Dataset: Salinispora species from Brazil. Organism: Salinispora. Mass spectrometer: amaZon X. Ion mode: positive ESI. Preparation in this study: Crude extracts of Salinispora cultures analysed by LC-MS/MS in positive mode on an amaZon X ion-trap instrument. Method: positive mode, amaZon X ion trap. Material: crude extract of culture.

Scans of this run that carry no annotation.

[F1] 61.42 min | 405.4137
peak_mz  I(rel)
203.0455  11
209.0858  5
222.1059  6
240.8042  6
262.9916  8
268.8781  7
270.0856  4
277.2026  30
288.9933  13
292.1796  4
293.1389  100
293.9667  6
295.1642  8
297.2735  5
307.2097  8
312.3356  6
320.9020  7
321.1734  11
335.2043  99
336.1401  6
359.3001  11
360.2732  6
362.2424  6
369.1795  6
373.0231  10
378.1172  7

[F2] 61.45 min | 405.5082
peak_mz  I(rel)
252.0862  15
269.0137  14
289.0860  4
293.1146  100
295.2422  8
321.1347  21
333.0859  17
335.2128  71
336.3022  12
337.1601  4
359.0554  24
360.0653  9
360.3035  13
373.2422  9
387.3984  7
388.2722  5

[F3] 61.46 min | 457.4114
peak_mz  I(rel)
261.1313  41
275.0535  9
300.2108  6
303.9919  5
313.1544  100
314.1671  15
327.2575  5
341.1481  5
343.2255  6
358.1857  4
369.2149  50
370.2169  8
372.2384  6
373.1348  4
389.1620  22
411.2448  8
420.2617  10
438.2733  5

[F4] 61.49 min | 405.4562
peak_mz  I(rel)
214.8984  6
222.9914  8
268.9595  6
277.1786  18
293.0176  20
293.2625  25
301.1793  17
306.9298  5
318.2745  15
321.1139  35
321.2624  13
335.2457  100
347.2109  11
359.0847  4
369.2433  12
374.2431  9
388.1955  14

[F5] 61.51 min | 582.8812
peak_mz  I(rel)
226.9601  24
255.1483  26
269.0232  44
273.0296  63
291.1484  24
292.7418  36
301.2420  33
309.9559  23
327.2075  44
328.2424  26
329.2115  27
331.1484  25
371.2458  25
373.0544  34
378.9398  100
389.2813  36
446.8610  71
447.1272  28
459.3362  47
468.0235  36
470.0867  29
492.3485  24
495.4297  32
496.3378  43
496.7734  32
507.7736  34
514.0760  31
516.8052  45
524.3362  54
525.3438  69
535.2205  43
540.4005  24
544.4302  33
547.3771  79
572.4395  53
573.4297  38

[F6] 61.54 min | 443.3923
peak_mz  I(rel)
230.0861  8
235.0857  9
238.8973  4
240.9603  7
243.0856  8
255.1795  10
259.0853  14
261.0817  100
262.1029  10
271.3278  10
275.0547  16
298.1784  5
304.0859  6
315.0551  6
340.3359  7
358.1683  7
359.0271  13
375.0944  19
376.1798  5
386.3671  11
399.1476  9
405.3434  14
408.1514  6
416.2502  8
426.2105  15

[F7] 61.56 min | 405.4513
peak_mz  I(rel)
217.1173  5
225.0544  21
232.9608  4
234.0851  5
248.0860  11
268.9973  9
278.1169  8
284.1479  6
291.1483  12
293.1125  100
317.0395  7
321.1689  39
335.2039  76
336.7717  13
346.3044  26
358.8354  15
359.1292  10
360.2733  23
361.2413  9
373.2419  13

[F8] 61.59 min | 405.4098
peak_mz  I(rel)
220.9006  4
235.0221  8
249.0542  20
277.1598  8
293.1587  66
296.0856  10
299.8963  5
304.9295  12
316.3045  11
321.2098  30
335.2046  100
336.1431  33
345.2110  18
359.1628  33
360.3062  19
361.2422  10
387.2128  18

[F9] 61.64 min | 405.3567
peak_mz  I(rel)
243.0540  8
248.9911  7
252.0852  8
259.1795  22
277.1482  24
290.0216  6
293.1420  100
294.1819  30
317.0234  6
321.1101  19
335.1993  54
337.1487  12
343.3676  10
359.1865  25
360.2095  5
361.1307  13
387.1483  10

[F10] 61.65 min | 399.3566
peak_mz  I(rel)
217.0741  49
217.1641  6
218.0995  10
225.0877  6
230.9893  5
240.0918  6
241.0092  17
242.9614  15
262.7729  6
267.7737  7
268.0426  32
269.0014  27
269.2330  7
270.0551  4
278.2406  5
285.1480  12
296.0289  100
297.1428  16
299.0989  66
299.2406  7
314.1039  26
315.1631  56
341.2388  10
353.0544  5
366.2734  14
369.2104  22
370.4291  8
371.3669  23
380.2298  13
381.3877  4
386.1170  5

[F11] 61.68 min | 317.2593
peak_mz  I(rel)
226.0853  77
256.1480  48
285.1160  31
289.1172  100

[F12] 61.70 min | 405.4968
peak_mz  I(rel)
268.9607  8
277.1470  5
293.1077  100
294.0554  7
321.1730  25
322.2145  12
323.1804  5
335.2357  64
336.0954  16
346.0545  6
359.2832  9
360.2088  18
369.1910  11
387.2733  5

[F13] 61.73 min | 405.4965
peak_mz  I(rel)
209.0855  15
210.0237  13
257.1158  5
266.9918  5
268.9265  9
278.0536  4
289.0543  4
291.0857  8
293.0873  100
294.1241  14
295.0545  27
304.2411  6
306.0538  8
307.0231  23
318.2729  11
320.2732  11
320.8976  6
321.1825  21
321.3511  13
335.1128  44
335.3042  19
336.0692  30
336.9283  5
337.1517  16
387.1483  7

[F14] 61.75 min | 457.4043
peak_mz  I(rel)
261.1168  23
262.1486  5
313.1459  100
314.1362  8
320.8890  6
343.2309  14
350.2108  4
369.1706  37
369.3546  5
371.0925  4
385.2835  6
388.0795  9
389.0635  7
390.1136  5
391.2115  5
419.2823  6

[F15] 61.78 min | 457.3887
peak_mz  I(rel)
261.0450  20
262.1897  12
280.0230  5
281.8668  10
311.2236  5
313.1221  100
313.2608  9
314.1186  11
343.1998  8
361.2106  5
369.1913  24
412.2163  13

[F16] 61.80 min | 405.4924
peak_mz  I(rel)
225.0540  6
228.0852  6
277.1168  12
292.1169  5
293.1671  100
294.3044  15
299.1172  7
302.1172  14
305.1794  12
318.1482  6
320.2421  12
321.1345  10
321.2813  4
332.2422  16
335.1699  84
336.2235  5
337.9937  13
359.1802  7
369.4287  4
387.0882  21

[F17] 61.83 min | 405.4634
peak_mz  I(rel)
268.9629  4
278.2422  10
291.1487  9
293.1883  40
294.1183  8
313.1483  7
321.1902  21
322.2393  8
335.2140  100
359.0589  23
360.2416  5
370.0853  11
387.0851  5

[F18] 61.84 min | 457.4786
peak_mz  I(rel)
261.0736  46
261.9680  5
275.0527  5
305.0858  4
313.1288  100
320.8622  7
328.1782  6
343.2356  14
367.2734  4
369.2623  34
370.0569  5
377.2571  5
388.1793  5
389.0516  10
390.2275  6
411.2666  11
413.2734  6
421.3135  5
425.2440  5
426.2133  7
438.1177  8

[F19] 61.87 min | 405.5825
peak_mz  I(rel)
222.9503  25
230.0859  13
248.9612  6
266.1788  4
268.8353  13
293.1564  100
321.1505  17
334.0536  5
335.2339  77
336.1483  8
345.2271  12
350.2426  16
359.1173  18
360.1542  7
369.3672  10
387.1172  11

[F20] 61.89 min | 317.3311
peak_mz  I(rel)
214.1161  35
249.8348  100
287.2418  57

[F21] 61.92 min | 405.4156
peak_mz  I(rel)
216.0858  9
223.0229  12
272.0858  27
275.2111  8
277.1167  11
284.3358  23
289.0543  6
291.1494  11
293.1464  100
294.1796  16
295.1175  9
317.2101  11
321.2783  26
335.2442  46
336.0869  10
347.1464  21
348.0755  10
359.1793  28
387.4722  21

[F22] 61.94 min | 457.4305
peak_mz  I(rel)
247.0854  5
261.0943  53
287.2108  7
313.1643  100
314.1191  8
320.9699  5
328.1992  6
343.1833  11
357.3359  5
369.1821  46
369.4018  7
370.1858  17
373.1162  7
388.1155  12
389.0953  19
396.3669  4
410.9102  5
411.3085  9
420.4579  5
434.6507  5
441.1486  10

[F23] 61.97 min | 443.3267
peak_mz  I(rel)
201.1479  4
203.1482  6
227.2740  5
229.0538  5
232.1171  7
242.9378  5
257.2422  16
261.0935  100
262.0732  42
272.9915  4
281.3043  8
307.8046  6
356.1791  4
358.0878  9
373.1171  8
374.0228  4
375.1574  11
382.2734  5
383.3120  9
384.2751  6
397.0544  7
397.9922  5
402.3046  8
405.1800  4
408.2106  14
415.2667  6
425.4572  6

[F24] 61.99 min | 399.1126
peak_mz  I(rel)
217.1237  14
221.9612  12
240.0350  42
240.2185  12
241.0602  9
249.9585  12
252.1790  6
266.0550  11
267.0564  23
268.0647  79
269.0482  21
269.9606  7
286.0233  7
296.1082  100
297.0774  25
299.1508  42
309.1796  8
314.1292  71
319.1797  7
322.3359  7
342.1489  5
344.2416  8
352.2422  6
353.1484  4
368.1232  6
369.1862  37
370.0831  11
370.3385  8
380.2865  18
381.3674  5

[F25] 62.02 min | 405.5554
peak_mz  I(rel)
225.0541  7
265.0546  6
268.9340  13
276.8983  8
279.1797  6
290.0546  13
292.8043  10
293.1406  100
294.3347  4
295.1792  17
320.9604  7
321.1882  9
335.2037  80
336.3040  7
337.9607  22
359.0074  5
359.9604  4
369.2432  19
377.1802  7
387.2111  22

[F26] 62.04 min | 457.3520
peak_mz  I(rel)
261.0975  50
270.8358  6
275.0450  6
311.2126  7
313.1557  100
314.1255  13
343.1112  7
369.2061  30
370.3915  11
371.2745  5
373.0995  10
387.9304  4
388.1712  6
389.1628  25
390.2735  5
397.1396  10
411.3283  9
416.2633  7
439.2931  12

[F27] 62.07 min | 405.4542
peak_mz  I(rel)
238.7418  4
250.0541  9
278.1345  17
293.0858  100
294.2068  19
320.8708  8
321.1777  36
322.1792  12
335.1870  53
336.1797  5
337.1994  5
359.1509  7
360.2644  6
369.1170  15
375.1793  11
387.3606  7

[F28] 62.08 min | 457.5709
peak_mz  I(rel)
261.0698  26
284.8358  5
289.2730  5
311.2933  6
313.1607  100
314.1410  8
315.1136  8
320.8765  13
327.2192  5
341.1685  5
343.2128  15
369.1788  46
370.2442  8
373.1938  14
389.1453  22
397.1595  7
409.8983  4
412.2139  5
441.1990  6

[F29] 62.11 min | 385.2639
peak_mz  I(rel)
201.0853  28
216.8718  12
217.0897  21
229.1766  15
244.2416  24
255.1172  25
259.1790  28
273.0798  6
274.9919  19
283.1796  38
299.7728  38
305.1794  19
321.2422  37
324.3463  100
327.0790  26
328.0848  16
338.3668  47
339.3136  60
340.0237  36
343.0869  22
350.2719  23
367.3359  32

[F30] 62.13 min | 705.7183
peak_mz  I(rel)
257.2106  22
347.0643  20
406.1180  20
407.3044  26
416.8672  19
419.3296  34
462.8670  22
496.8382  19
508.1846  27
529.9298  23
547.3995  46
594.6485  31
608.3674  29
614.2831  23
661.4512  28
661.9271  25
662.4924  29
666.7448  22
669.9971  24
671.0110  30
675.0875  46
676.3992  25
683.1752  62
687.9935  25
692.5005  100

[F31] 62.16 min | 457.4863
peak_mz  I(rel)
227.2105  8
234.1477  5
244.0231  4
257.0857  5
261.0764  28
261.2126  6
262.0610  7
288.9290  4
301.1794  7
304.8047  9
311.1708  6
313.1142  92
313.2913  9
314.1171  14
314.2891  7
323.9923  6
332.2060  16
341.0860  7
343.2369  26
353.0541  5
369.2335  100
370.1959  12
372.8979  5
383.2357  15
389.1315  13
397.2421  10
402.3672  7
440.2421  8
440.4699  6

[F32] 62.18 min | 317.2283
peak_mz  I(rel)
288.1166  73
289.0535  44
301.2108  100

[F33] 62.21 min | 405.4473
peak_mz  I(rel)
231.1797  11
236.1169  8
261.0240  9
267.9919  6
268.9238  18
271.1791  5
289.0542  7
291.1825  8
293.1214  100
294.1409  18
295.0868  22
317.0974  11
319.1480  10
321.1630  18
321.9980  5
322.1945  4
330.0844  5
335.1874  81
335.3959  10
337.0186  20
337.1692  5
349.1162  6
355.4132  15
359.1277  39
360.3256  15
363.2736  9
377.2104  5
386.1484  13
387.2525  18

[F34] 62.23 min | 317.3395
peak_mz  I(rel)
244.0534  7
248.7731  68
256.3046  100
270.9919  64
298.3665  62

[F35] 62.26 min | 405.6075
peak_mz  I(rel)
249.0544  5
251.2735  5
251.8672  11
268.9603  7
278.1171  9
279.0280  14
289.1160  5
293.1676  100
294.1223  9
321.2027  51
335.2152  37
336.0549  5
337.0240  5
359.1753  22
361.1486  7

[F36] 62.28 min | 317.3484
peak_mz  I(rel)
248.9901  10
250.0228  58
272.1797  100

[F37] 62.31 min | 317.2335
peak_mz  I(rel)
246.1169  100
259.1138  18

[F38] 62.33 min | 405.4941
peak_mz  I(rel)
210.0857  8
235.1790  9
277.1484  6
279.2083  8
293.1363  100
305.1484  16
321.2036  11
335.2073  79
336.2300  20
338.1476  6
359.0677  8
360.1793  20
361.2114  6
362.3044  10
373.1172  6
386.2732  6
388.2108  13
391.3036  8

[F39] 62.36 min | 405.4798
peak_mz  I(rel)
223.0849  4
268.8581  14
277.1177  8
293.1377  100
295.2107  13
315.3048  6
319.8347  4
321.0645  16
335.2148  34
336.2845  15
337.1071  20
343.0230  5
346.9916  9
359.1482  6
369.2109  13
388.1797  12

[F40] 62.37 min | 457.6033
peak_mz  I(rel)
232.0546  6
261.1422  46
313.1612  100
314.1221  19
343.1878  18
367.2560  4
369.1976  45
373.1420  12
389.1442  18
397.1562  11
411.3441  9
412.2032  4
419.1204  9
422.2734  5
439.1677  4
439.4050  5
